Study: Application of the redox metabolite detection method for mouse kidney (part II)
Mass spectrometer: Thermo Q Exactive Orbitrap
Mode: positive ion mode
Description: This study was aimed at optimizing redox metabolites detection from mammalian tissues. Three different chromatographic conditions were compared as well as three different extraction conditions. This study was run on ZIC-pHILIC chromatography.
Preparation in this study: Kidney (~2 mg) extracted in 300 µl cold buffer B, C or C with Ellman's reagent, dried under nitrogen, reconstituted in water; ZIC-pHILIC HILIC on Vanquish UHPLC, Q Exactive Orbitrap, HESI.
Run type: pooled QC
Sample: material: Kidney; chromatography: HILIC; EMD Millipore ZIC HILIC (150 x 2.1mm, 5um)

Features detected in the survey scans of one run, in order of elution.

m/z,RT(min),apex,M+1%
181.026,2.71,4.1e5,-
198.052,2.71,2.3e5,-
572.488,2.71,2.1e5,-
274.101,2.71,2.0e5,-
875.788,2.71,1.7e5,-
409.183,2.71,1.2e5,-
252.107,2.74,8.6e5,-
162.058,2.74,6.4e5,-
199.071,2.74,3.0e5,-
384.032,2.74,2.6e5,-
161.044,2.74,1.5e5,-
145.170,2.74,1.2e5,-
748.613,2.74,1.0e5,-
242.103,2.76,3.7e5,-
189.039,2.76,2.0e5,-
168.085,2.76,1.8e5,-
273.253,2.76,1.7e5,-
251.094,2.76,1.6e5,-
236.122,2.76,1.5e5,-
200.128,2.76,1.2e5,-
241.093,2.76,1.0e5,-
171.102,2.79,3.9e5,-
257.076,2.79,2.6e5,-
462.146,2.79,2.4e5,-
330.227,2.79,2.1e5,-
202.107,2.79,1.7e5,-
304.175,2.79,1.3e5,-
621.169,2.79,1.2e5,-
205.086,2.79,1.2e5,-
448.290,2.79,1.2e5,-
226.179,2.79,9.8e4,-
199.180,2.81,5.8e5,-
160.097,2.81,4.6e5,-
250.111,2.81,4.4e5,-
787.665,2.81,3.7e5,-
356.127,2.81,2.8e5,-
207.050,2.81,2.6e5,-
164.038,2.81,2.2e5,-
229.032,2.81,1.8e5,-
193.042,2.81,1.7e5,-
316.139,2.81,1.3e5,-
228.087,2.81,1.0e5,-
930.845,2.81,1.0e5,-
775.546,2.81,9.5e4,-
269.095,2.83,9.0e5,-
295.168,2.83,7.6e5,22
402.131,2.83,6.1e5,-
333.334,2.83,3.9e5,-
125.071,2.83,3.3e5,-
110.024,2.83,3.2e5,-
258.070,2.83,2.8e5,-
217.154,2.83,2.6e5,-
155.107,2.83,2.3e5,-
366.075,2.83,1.6e5,-
207.159,2.83,1.5e5,-
199.169,2.83,1.5e5,-
248.168,2.83,1.4e5,-
266.087,2.83,1.3e5,-
294.118,2.83,1.2e5,-
452.108,2.83,1.1e5,-
282.221,2.83,1.1e5,-
240.142,2.83,1.1e5,-
777.562,2.83,9.0e4,-
256.073,2.86,7.2e5,-
89.060,2.86,3.8e5,-
412.321,2.86,3.1e5,-
133.086,2.86,2.2e5,-
159.149,2.86,1.1e5,-
196.154,2.88,9.2e5,-
261.188,2.88,5.5e5,-
127.050,2.88,4.3e5,-
100.076,2.88,1.7e5,-
404.128,2.88,1.7e5,-
285.144,2.88,1.4e5,-
320.243,2.88,1.3e5,-
223.092,2.91,3.4e5,-
436.342,2.91,3.0e5,-
158.081,2.91,2.2e5,-
227.066,2.91,1.9e5,-
844.524,2.91,1.6e5,-
799.668,2.91,1.2e5,-
849.772,2.91,1.0e5,-
270.315,2.93,1.8e5,-
403.135,2.93,1.3e5,-
144.102,2.96,2.1e5,-
372.066,2.96,1.5e5,-
216.087,2.96,9.1e4,-
116.107,2.96,7.9e4,-
298.096,2.98,4.8e5,-
204.069,2.98,2.6e5,-
848.769,2.98,1.8e5,-
433.127,2.98,1.8e5,-
413.324,2.98,1.1e5,-
136.105,2.98,9.0e4,-
192.069,3.01,2.2e5,-
275.105,3.01,2.1e5,-
159.029,3.01,2.0e5,-
134.081,3.01,1.3e5,-
296.098,3.01,9.4e4,-
407.269,3.03,2.6e5,-
105.033,3.03,2.0e5,-
275.160,3.03,1.5e5,-
166.097,3.03,1.2e5,-
137.071,3.03,1.0e5,-
431.130,3.06,6.1e5,-
228.048,3.06,2.0e5,-
176.055,3.06,1.9e5,-
374.063,3.06,1.3e5,-
237.123,3.06,1.2e5,-
230.102,3.06,1.2e5,-
233.059,3.06,1.2e5,-
233.914,3.08,6.4e5,-
235.913,3.08,5.5e5,-
149.013,3.08,3.7e5,-
304.211,3.08,2.8e5,-
190.050,3.08,2.0e5,-
151.012,3.08,2.0e5,-
311.115,3.08,1.6e5,-
203.128,3.08,1.4e5,-
130.967,3.08,1.4e5,-
247.107,3.08,1.2e5,-
258.170,3.08,1.1e5,-
118.086,3.08,1.1e5,-
113.107,3.08,1.1e5,-
242.117,3.08,9.6e4,-
127.112,3.10,6.2e5,-
253.191,3.10,5.7e5,-
304.300,3.10,3.7e5,27
103.955,3.10,3.1e5,-
338.181,3.10,2.7e5,-
167.107,3.10,2.1e5,-
248.185,3.10,1.9e5,-
263.069,3.10,1.7e5,-
105.954,3.10,1.7e5,-
872.769,3.10,1.3e5,-
297.058,3.10,1.1e5,-
224.077,3.10,1.0e5,-
306.064,3.10,9.7e4,-
128.953,3.10,9.3e4,-
193.144,3.10,9.0e4,-
284.196,3.13,6.6e5,-
436.160,3.13,2.4e5,-
876.800,3.13,2.4e5,81
900.800,3.13,1.7e5,74
170.118,3.13,1.6e5,-
188.128,3.13,1.2e5,-
192.138,3.13,1.1e5,-
851.787,3.13,1.1e5,-
455.179,3.13,1.0e5,-
544.457,3.15,4.8e5,-
874.785,3.15,2.4e5,-
191.066,3.15,1.8e5,-
186.149,3.15,1.7e5,-
816.701,3.15,1.5e5,-
121.966,3.15,1.5e5,-
371.315,3.15,8.7e4,-
123.018,3.18,4.9e5,-
238.020,3.18,3.2e5,-
245.149,3.18,3.1e5,-
123.047,3.18,3.0e5,-
90.055,3.18,2.9e5,-
464.373,3.18,2.2e5,-
200.165,3.18,2.0e5,-
403.233,3.18,1.6e5,-
233.186,3.18,1.3e5,-
177.148,3.18,1.1e5,-
416.373,3.18,1.1e5,-
186.112,3.18,1.1e5,-
116.053,3.18,1.0e5,-
260.149,3.18,9.9e4,-
184.073,3.18,8.8e4,-
268.960,3.20,2.0e5,-
184.181,3.20,1.4e5,-
153.091,3.20,1.3e5,-
846.754,3.20,1.0e5,-
78.034,3.20,1.0e5,-
254.101,3.20,1.0e5,-
235.119,3.20,9.9e4,-
222.068,3.20,8.9e4,-
262.164,3.23,4.8e5,-
477.950,3.23,4.7e5,-
203.139,3.23,4.6e5,-
79.041,3.23,3.7e5,-
878.814,3.23,1.7e5,45
204.123,3.23,1.3e5,-
248.113,3.23,9.7e4,-
157.061,3.23,9.3e4,-
136.039,3.25,3.3e5,-
80.049,3.25,2.9e5,-
339.264,3.25,2.8e5,-
131.016,3.25,2.1e5,-
167.093,3.25,1.6e5,-
415.042,3.25,1.5e5,-
285.200,3.25,1.4e5,-
234.077,3.25,1.3e5,-
246.097,3.25,9.1e4,-
169.122,3.25,7.9e4,-
206.048,3.28,8.9e5,-
170.092,3.28,5.9e5,-
302.196,3.28,5.1e5,-
244.154,3.28,4.8e5,-
154.050,3.28,4.0e5,-
178.053,3.28,3.0e5,-
307.222,3.28,2.4e5,-
124.097,3.28,2.3e5,-
150.058,3.28,2.0e5,-
107.070,3.28,1.4e5,-
268.175,3.28,1.3e5,-
725.529,3.28,1.0e5,-
791.540,3.28,9.3e4,-
130.086,3.30,8.3e5,-
120.066,3.30,4.4e5,-
902.816,3.30,2.8e5,-
904.830,3.30,2.2e5,63
154.097,3.30,1.8e5,-
340.394,3.30,1.6e5,-
268.202,3.30,1.4e5,-
505.982,3.30,1.2e5,-
146.081,3.33,6.8e5,-
120.056,3.33,8.4e4,-
123.117,3.33,7.6e4,-
161.092,3.35,5.5e5,-
176.038,3.35,4.9e5,-
154.069,3.35,4.6e5,-
192.087,3.35,4.4e5,-
144.065,3.35,3.4e5,-
472.915,3.35,3.0e5,-
141.066,3.35,2.7e5,-
251.090,3.35,2.4e5,-
545.461,3.35,2.0e5,-
438.092,3.35,1.7e5,-
220.137,3.35,1.7e5,-
281.149,3.35,1.7e5,-
488.889,3.35,1.3e5,-
360.129,3.35,1.3e5,-
209.154,3.35,1.2e5,-
177.106,3.35,1.2e5,-
318.227,3.35,1.1e5,-
287.160,3.35,1.0e5,-
269.149,3.35,1.0e5,-
414.095,3.35,9.6e4,-
820.738,3.35,7.7e4,-
136.062,3.37,4.8e5,-
210.196,3.37,1.5e5,-
252.108,3.37,1.5e5,-
326.207,3.37,1.4e5,-
314.196,3.37,1.2e5,-
159.149,3.37,8.5e4,-
350.326,3.37,7.6e4,-
192.069,3.37,7.2e4,-
188.092,3.40,5.8e5,-
130.065,3.40,1.8e5,-
492.405,3.40,1.1e5,-
154.086,3.40,9.9e4,-
150.112,3.40,8.9e4,-
408.273,3.40,8.4e4,-
931.850,3.40,7.5e4,-
278.149,3.42,7.6e5,16
269.095,3.42,4.4e5,-
428.189,3.42,3.4e5,-
263.102,3.42,3.0e5,-
178.123,3.42,2.2e5,-
239.149,3.42,9.0e4,-
822.754,3.42,8.6e4,-
183.078,3.42,7.9e4,-
308.160,3.45,1.5e5,-
368.228,3.45,1.4e5,-
472.175,3.45,1.1e5,-
475.138,3.45,7.9e4,-
234.096,3.47,2.0e5,-
878.878,3.47,1.9e5,54
930.846,3.47,1.3e5,-
868.888,3.47,1.3e5,-
461.168,3.47,1.1e5,-
398.167,3.47,9.8e4,-
380.191,3.47,9.5e4,-
846.753,3.47,8.5e4,-
873.921,3.47,7.0e4,-
139.050,3.50,7.0e5,-
121.040,3.50,4.2e5,-
116.071,3.50,2.5e5,-
532.015,3.50,1.9e5,-
266.138,3.50,1.6e5,-
191.121,3.50,1.3e5,-
146.027,3.50,1.2e5,-
166.097,3.50,1.0e5,-
288.119,3.50,9.5e4,-
767.577,3.50,7.1e4,-
300.091,3.52,7.1e5,-
233.149,3.52,4.1e5,-
382.207,3.52,4.0e5,-
836.915,3.52,3.0e5,41
440.943,3.52,2.9e5,-
354.156,3.52,1.9e5,-
263.069,3.52,1.8e5,-
299.095,3.52,1.6e5,-
449.969,3.52,1.5e5,-
850.784,3.52,1.5e5,-
374.228,3.52,1.4e5,-
852.890,3.52,1.3e5,-
330.008,3.52,1.2e5,-
788.671,3.52,1.0e5,-
630.048,3.52,9.3e4,-
216.087,3.52,9.0e4,-
251.000,3.52,8.8e4,-
279.134,3.52,8.5e4,-
270.060,3.52,8.0e4,-
846.906,3.54,6.6e5,38
417.114,3.54,5.5e5,-
229.154,3.54,2.7e5,-
351.169,3.54,1.9e5,-
410.940,3.54,1.9e5,-
253.118,3.54,1.5e5,-
147.076,3.54,1.5e5,-
326.125,3.54,1.4e5,-
524.234,3.54,1.1e5,-
496.938,3.54,1.1e5,-
364.196,3.54,1.1e5,-
187.071,3.54,9.8e4,-
133.050,3.54,9.5e4,-
169.086,3.54,9.2e4,-
294.144,3.54,9.1e4,-
253.143,3.54,8.7e4,-
205.082,3.54,8.5e4,-
140.082,3.54,7.9e4,-
221.153,3.54,7.5e4,-
84.285,3.54,7.2e4,-
234.077,3.54,6.6e4,-
125.096,3.57,4.9e5,-
272.060,3.57,4.7e5,-
271.063,3.57,1.3e5,-
203.066,3.57,8.0e4,-
213.160,3.57,7.2e4,-
208.081,3.59,1.6e5,-
288.180,3.59,1.3e5,-
195.076,3.59,1.1e5,-
242.113,3.59,8.7e4,-
419.111,3.62,1.8e5,-
187.096,3.62,1.2e5,-
114.128,3.62,1.2e5,-
396.187,3.62,9.1e4,-
523.359,3.62,7.4e4,-
306.111,3.64,4.2e5,-
151.061,3.64,1.2e5,-
186.089,3.64,8.2e4,-
149.117,3.64,6.3e4,-
388.232,3.67,9.7e4,-
224.058,3.67,9.3e4,-
178.131,3.67,7.5e4,-
380.241,3.67,7.3e4,-
357.213,3.67,6.9e4,-
186.095,3.69,8.8e5,-
160.133,3.69,4.9e5,-
154.061,3.69,1.3e5,-
185.083,3.69,9.6e4,-
774.542,3.69,7.2e4,-
377.145,3.71,7.4e5,20
319.138,3.71,7.1e5,15
231.134,3.71,4.1e5,19
222.079,3.71,3.9e5,-
167.081,3.71,3.7e5,-
169.061,3.71,3.3e5,-
307.059,3.71,3.1e5,-
286.103,3.71,2.0e5,-
149.071,3.71,1.4e5,-
174.076,3.71,1.4e5,-
127.086,3.71,1.3e5,-
240.036,3.71,1.2e5,-
849.773,3.71,1.2e5,-
255.097,3.71,6.2e4,-
131.034,3.74,3.5e5,-
204.032,3.74,2.3e5,-
143.107,3.74,1.6e5,-
221.096,3.74,1.2e5,-
473.320,3.74,8.9e4,-
184.073,3.74,8.2e4,-
418.932,3.74,7.3e4,-
169.122,3.74,7.2e4,-
142.086,3.76,3.1e5,-
135.080,3.76,7.6e4,-
532.385,3.76,7.0e4,-
206.085,3.76,6.2e4,-
155.081,3.79,1.0e5,-
171.185,3.79,8.2e4,-
85.028,3.81,9.1e4,-
493.979,3.81,9.1e4,-
150.055,3.81,7.9e4,-
297.144,3.83,6.3e5,15
240.102,3.83,5.0e5,24
413.969,3.83,3.8e5,-
413.960,3.83,2.4e5,-
168.065,3.83,1.8e5,-
213.087,3.83,1.3e5,-
354.176,3.83,1.0e5,-
418.949,3.83,9.6e4,-
312.130,3.83,8.4e4,-
399.347,3.83,7.6e4,-
241.093,3.83,6.5e4,-
261.144,3.86,2.4e5,-
274.139,3.86,1.1e5,-
